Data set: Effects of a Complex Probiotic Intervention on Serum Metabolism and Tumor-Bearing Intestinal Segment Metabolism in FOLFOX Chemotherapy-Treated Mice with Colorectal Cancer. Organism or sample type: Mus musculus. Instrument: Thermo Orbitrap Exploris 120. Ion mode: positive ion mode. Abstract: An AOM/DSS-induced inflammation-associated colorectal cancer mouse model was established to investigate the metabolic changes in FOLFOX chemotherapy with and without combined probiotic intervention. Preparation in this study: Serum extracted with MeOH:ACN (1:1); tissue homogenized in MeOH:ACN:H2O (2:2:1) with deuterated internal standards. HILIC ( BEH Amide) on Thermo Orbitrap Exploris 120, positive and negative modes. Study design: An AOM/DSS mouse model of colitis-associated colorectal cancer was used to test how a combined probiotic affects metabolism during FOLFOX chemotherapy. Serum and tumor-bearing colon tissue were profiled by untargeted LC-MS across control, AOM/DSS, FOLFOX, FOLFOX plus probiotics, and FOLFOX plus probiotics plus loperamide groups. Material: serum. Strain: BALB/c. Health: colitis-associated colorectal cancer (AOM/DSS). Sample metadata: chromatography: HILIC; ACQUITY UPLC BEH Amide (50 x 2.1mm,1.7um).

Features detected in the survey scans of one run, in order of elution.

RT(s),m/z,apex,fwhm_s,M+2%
43,281.172,1.5e5,3,-
44,173.071,2.9e6,27,-
44,818.591,8.3e5,9,-
44,804.607,8.2e5,8,-
44,90.091,6.5e5,41,-
44,99.092,5.7e5,28,-
44,246.133,5.3e5,8,-
44,252.159,3.4e5,10,-
44,72.081,3.3e5,35,-
44,304.157,3.2e5,5,-
44,132.102,3.0e5,36,-
44,517.331,3.0e5,9,-
44,828.556,3.0e5,9,-
44,157.076,1.9e5,30,-
44,429.373,1.9e5,31,-
44,205.118,1.9e5,3,-
44,318.300,1.9e5,8,-
44,787.678,1.8e5,10,-
44,129.102,1.7e5,25,-
44,128.071,1.6e5,28,-
44,100.112,1.4e5,31,-
44,144.102,1.3e5,27,-
44,556.442,1.2e5,29,-
45,230.248,2.2e6,5,-
45,86.096,1.4e6,7,-
45,171.092,1.4e6,21,-
45,226.180,1.0e6,4,-
45,175.086,1.0e6,27,-
45,108.056,1.0e6,28,-
45,244.191,8.6e5,4,-
45,774.563,8.4e5,13,-
45,178.071,7.7e5,31,-
45,171.149,7.0e5,48,-
45,158.060,6.6e5,29,-
45,272.185,5.2e5,11,-
45,286.101,4.3e5,11,-
45,140.082,3.6e5,5,-
45,472.218,3.4e5,9,-
45,149.071,3.2e5,20,-
45,147.055,3.1e5,21,-
45,307.108,3.1e5,22,-
45,300.289,3.0e5,5,-
45,714.469,2.7e5,7,-
45,81.045,2.6e5,30,-
45,475.283,2.5e5,9,-
45,242.113,2.5e5,4,-
45,266.173,2.4e5,3,-
45,493.293,2.3e5,17,-
45,180.175,2.2e5,3,-
45,198.185,2.1e5,3,-
45,126.055,2.0e5,31,-
45,200.996,2.0e5,12,-
45,234.149,1.9e5,4,-
45,174.128,1.6e5,59,-
45,920.588,1.6e5,28,-
45,88.051,1.5e5,27,-
45,522.286,1.5e5,9,-
45,204.077,1.4e5,27,-
45,313.183,1.4e5,5,-
45,228.196,1.4e5,27,-
45,600.469,1.3e5,28,-
45,628.194,1.0e5,6,-
45,218.092,2.2e6,26,-
45,167.093,9.1e5,5,-
45,130.086,6.4e5,9,-
45,125.071,6.3e5,36,-
45,154.053,4.9e5,3,-
45,146.060,3.4e5,27,-
45,712.453,3.4e5,7,-
45,511.303,3.1e5,16,-
45,118.086,2.8e5,33,-
45,465.286,2.5e5,13,-
45,101.071,2.4e5,31,-
45,191.023,2.3e5,5,-
45,208.133,2.3e5,7,-
45,102.091,2.0e5,46,-
45,167.074,1.9e5,5,-
45,199.108,1.8e5,4,-
45,137.071,1.7e5,20,-
45,533.287,1.6e5,17,-
45,438.379,1.6e5,45,-
45,228.123,1.5e5,5,-
45,337.274,1.4e5,17,-
45,137.107,1.4e5,27,-
45,162.076,1.3e5,17,-
45,304.108,1.2e5,27,-
45,96.044,1.1e5,26,-
45,113.107,1.1e5,9,-
45,391.285,1.0e5,27,-
46,500.304,8.3e5,10,-
46,191.081,5.5e5,29,-
46,167.081,5.5e5,23,-
46,767.541,3.9e5,11,-
46,443.272,2.7e5,8,-
46,161.044,1.9e5,15,-
46,807.636,1.7e5,9,-
46,251.102,1.7e5,3,-
46,566.514,1.6e5,21,-
46,538.260,1.4e5,7,-
46,893.561,1.3e5,15,-
46,628.538,1.2e5,29,-
47,770.483,4.9e5,15,-
47,207.076,4.5e5,16,-
47,148.060,3.6e5,29,-
47,245.095,3.3e5,4,-
47,181.097,3.3e5,5,-
47,903.580,3.2e5,31,-
47,482.293,2.3e5,9,-
47,306.124,2.3e5,29,-
47,909.534,2.0e5,17,-
47,445.288,1.8e5,8,-
47,142.050,1.5e5,21,-
47,270.112,1.4e5,25,-
47,907.528,1.2e5,24,-
47,242.175,7.0e5,7,-
47,172.087,4.0e5,36,-
47,85.076,3.7e5,28,-
47,509.288,3.3e5,19,-
47,177.066,3.2e5,28,-
47,865.527,2.7e5,13,-
47,464.283,2.2e5,11,-
47,423.275,2.0e5,13,-
47,72.044,1.7e5,28,-
47,672.526,1.4e5,28,-
47,808.623,1.3e5,7,-
48,776.580,1.7e6,10,-
48,221.092,5.0e5,5,-
48,170.071,4.5e5,29,-
48,204.065,2.3e5,4,-
48,219.076,2.2e5,25,-
48,282.120,2.1e5,5,-
48,110.071,1.8e5,33,-
48,226.144,1.3e5,7,-
48,245.157,1.2e5,4,-
48,176.070,1.1e5,9,-
48,465.787,1.0e5,5,-
49,111.055,1.9e6,35,-
49,192.048,1.3e6,5,-
49,790.559,8.8e5,11,-
49,209.074,7.6e5,5,-
49,758.642,3.6e5,12,-
49,447.310,2.8e5,4,-
49,100.076,2.7e5,35,-
49,289.031,2.4e5,4,-
49,121.032,2.4e5,17,-
49,195.068,2.3e5,4,-
49,339.214,2.3e5,5,-
49,139.050,2.3e5,3,-
49,311.013,2.0e5,3,-
49,385.306,1.3e5,15,-
49,152.071,1.2e5,21,-
49,822.650,1.1e5,6,-
49,88.076,1.6e6,31,-
49,308.139,4.0e5,6,-
49,173.067,3.6e5,6,-
49,100.039,2.6e5,5,-
49,232.118,2.3e5,6,-
49,189.066,2.2e5,30,-
49,326.987,1.3e5,7,-
50,128.082,3.6e5,35,-
50,820.642,1.7e5,10,-
50,487.299,1.7e5,15,-
50,372.274,1.6e5,7,-
50,294.170,1.4e5,4,-
50,772.493,1.3e5,11,-
50,223.169,1.3e5,6,-
50,301.216,1.2e5,7,-
50,146.081,1.2e5,11,-
50,139.112,1.2e5,3,-
51,416.301,3.0e5,7,-
51,186.066,2.1e5,30,-
51,291.113,1.9e5,15,-
51,235.119,1.7e5,7,-
51,331.190,1.4e5,5,-
51,333.206,1.3e5,4,-
51,107.967,1.3e5,7,-
51,388.269,1.1e5,9,-
51,142.061,1.0e5,3,-
51,257.059,1.9e6,5,-
51,240.032,5.6e5,5,-
51,237.148,4.6e5,7,-
51,678.470,2.1e5,16,-
51,686.439,1.9e5,11,-
51,295.015,1.8e5,5,-
51,319.227,1.8e5,9,-
51,112.059,1.1e5,25,-
51,512.306,8.7e4,9,-
52,175.082,1.4e6,5,-
52,197.064,1.3e6,5,-
52,144.982,8.2e5,25,-
52,103.050,5.6e5,5,-
52,140.118,4.5e5,33,-
52,213.038,3.3e5,5,-
52,115.050,2.3e5,5,-
52,85.040,1.9e5,5,-
52,279.041,1.9e5,5,-
52,209.023,1.8e5,10,-
52,132.987,1.4e5,10,-
52,289.183,1.4e5,11,-
52,180.088,1.2e5,3,-
52,166.050,1.1e5,3,-
52,885.549,8.5e4,7,-
52,759.224,7.5e4,15,-
53,146.980,3.8e5,26,-
53,188.201,2.0e5,5,-
53,184.003,1.5e5,20,-
53,878.577,1.4e5,17,-
53,312.217,1.4e5,6,-
53,148.961,1.0e5,7,-
53,202.216,9.2e4,5,-
53,750.564,3.1e5,11,-
53,139.123,1.3e5,31,-
53,509.312,1.0e5,9,-
53,227.994,9.9e4,12,-
54,253.093,2.9e5,6,-
54,191.077,2.6e5,3,-
54,239.164,2.3e5,5,-
54,293.113,2.1e5,3,-
54,311.183,1.8e5,3,-
54,88.039,1.4e5,4,-
54,300.202,1.3e5,29,-
54,154.097,1.2e5,5,-
54,275.075,1.0e5,4,-
54,174.055,1.0e5,20,-
54,326.080,1.0e5,3,-
54,142.123,9.4e4,21,-
54,179.064,8.9e4,3,-
55,213.059,6.7e5,5,-
55,229.033,2.9e5,5,-
55,258.108,2.5e5,5,-
55,291.049,2.0e5,6,-
55,143.081,1.4e5,13,-
55,390.156,1.4e5,25,-
55,679.260,1.3e5,11,-
55,377.230,1.2e5,11,-
55,391.209,1.1e5,13,-
55,410.203,1.1e5,6,-
55,126.066,9.0e4,7,-
55,88.503,7.7e4,3,-
55,386.161,7.1e4,13,-
55,393.225,4.3e5,11,-
55,220.108,3.5e5,35,-
55,491.277,2.9e5,17,-
55,329.140,2.2e5,13,-
55,827.564,1.7e5,15,-
55,524.371,1.5e5,20,-
55,829.680,1.3e5,15,-
55,794.624,1.1e5,6,-
55,510.291,1.0e5,7,-
55,802.557,8.8e4,17,-
55,921.592,7.2e4,6,-
55,89.843,7.1e4,3,-
56,457.023,1.0e6,6,-
56,137.046,8.2e5,6,-
56,441.049,7.0e5,6,-
56,145.076,6.2e5,7,-
56,300.253,3.3e5,5,-
56,274.958,2.9e5,7,-
56,472.997,2.4e5,6,-
56,103.039,1.8e5,29,-
56,130.050,1.6e5,29,-
56,531.270,1.4e5,14,-
56,318.300,1.3e5,3,-
56,479.005,1.3e5,4,-
56,829.555,1.0e5,11,-
56,664.419,1.0e5,11,-
56,872.560,1.0e5,11,-
56,978.592,9.7e4,3,-
56,494.979,9.2e4,3,-
56,636.316,8.8e4,16,-
56,407.183,8.8e4,9,-
56,664.456,8.0e4,12,-
56,662.439,7.8e4,8,-
56,803.631,7.4e4,5,-
56,123.092,6.7e4,6,-
57,120.065,9.1e5,29,-
57,130.159,5.8e5,5,-
57,258.984,3.3e5,7,-
57,130.065,3.3e5,31,-
57,289.064,3.0e5,13,-
57,102.055,1.7e5,32,-
57,851.638,1.7e5,23,-
57,904.587,1.6e5,31,-
57,292.158,1.5e5,19,-
57,243.010,1.3e5,7,-
57,596.416,1.3e5,17,-
57,389.258,1.2e5,19,-
57,347.150,1.1e5,7,-
57,838.631,9.2e4,14,-
57,70.029,8.9e4,21,-
57,923.504,8.9e4,19,-
57,238.155,8.8e4,6,-
57,127.087,8.0e4,19,-
57,222.058,5.0e5,9,-
57,84.044,2.6e5,33,-
57,452.395,1.2e5,28,-
57,547.244,1.1e5,11,-
57,180.102,9.9e4,7,-
57,276.196,7.7e4,7,-
57,113.107,7.7e4,12,-
57,179.074,7.4e4,7,-
58,150.112,1.8e6,4,-
58,305.085,4.3e5,7,-
58,90.055,3.3e5,30,-
58,327.201,1.5e5,28,-
58,651.443,9.5e4,11,-
58,601.278,9.5e4,14,-
58,830.684,7.0e4,6,-
59,321.060,6.4e5,7,-
59,215.064,8.8e4,14,-
59,283.103,5.5e5,6,-
59,87.055,2.6e5,35,-
59,174.066,1.1e5,23,-
59,226.068,1.1e5,4,-
59,431.266,9.0e4,6,-
60,151.061,8.3e5,6,-
60,138.055,5.0e5,5,-
60,186.076,4.6e5,5,-
60,158.012,2.7e5,25,-
60,650.439,2.3e5,19,-
60,111.092,1.6e5,33,-
60,453.343,1.1e5,8,-
60,777.563,9.3e4,8,-
60,409.183,7.9e4,5,-
60,98.060,7.3e4,9,-
61,114.091,6.3e5,11,-
61,98.975,1.5e5,21,-
61,195.069,1.0e5,3,-
61,142.035,9.3e4,16,-
61,362.196,6.8e4,9,-
61,227.162,6.4e4,9,-
61,140.002,8.3e5,23,-
61,181.028,4.0e5,24,-
61,166.050,7.9e4,7,-
61,172.152,7.8e4,9,-
61,251.103,7.3e4,6,-
62,139.915,1.8e5,9,-
62,517.205,1.8e5,4,-
62,757.592,1.3e5,13,-
62,88.022,1.2e5,29,-
62,777.614,8.6e4,5,-
62,231.076,7.4e4,10,-
62,125.107,7.1e4,8,-
63,176.071,2.3e6,5,-
63,222.020,7.2e5,7,-
63,160.060,4.2e5,29,-
63,257.090,3.4e5,7,-
63,273.064,3.2e5,7,-
63,206.081,2.4e5,5,-
63,375.130,2.3e5,8,-
63,158.972,1.6e5,13,-
63,234.101,1.6e5,6,-
63,333.145,1.5e5,25,-
63,217.097,1.2e5,5,-
63,249.087,9.5e4,5,-
63,236.105,8.2e4,4,-
63,480.309,8.0e4,9,-
63,176.983,7.6e4,7,-
63,206.046,5.7e5,6,-
63,233.092,4.0e5,27,-
63,165.051,2.2e5,21,-
63,107.967,1.4e5,9,-
63,469.207,1.2e5,4,-
63,204.065,8.1e4,3,-
63,159.063,6.6e4,7,-
64,199.001,4.2e5,28,-
64,74.099,1.1e5,9,-
64,123.941,9.5e4,7,-
64,131.081,9.4e4,19,-
64,146.081,6.9e4,9,-
64,183.061,6.4e4,7,-
64,248.128,6.1e4,4,-
65,127.098,4.6e5,16,-
65,512.468,3.5e5,11,-
65,199.999,2.6e5,14,-
65,188.082,2.1e5,31,-
65,252.003,2.0e5,5,-
65,293.029,1.7e5,3,-
65,782.606,1.6e5,11,-
65,386.200,1.1e5,8,-
65,107.049,6.7e4,7,-
65,174.185,1.3e5,3,-
65,89.071,1.2e5,27,-
65,157.975,1.1e5,11,-
65,603.535,8.5e4,11,-
65,170.096,8.2e4,11,-
65,163.050,8.0e4,9,-
66,249.028,5.0e5,6,-
66,136.062,3.6e5,7,-
66,776.558,2.5e5,12,-
67,375.037,1.9e5,3,-
67,636.388,1.1e5,11,-
67,837.677,9.9e4,7,-
67,478.293,8.6e4,6,-
67,520.509,7.3e4,11,-
67,324.059,1.2e6,3,-
67,409.199,6.2e5,4,-
67,393.225,4.4e5,5,-
67,243.098,4.0e5,6,-
67,829.620,1.8e5,7,-
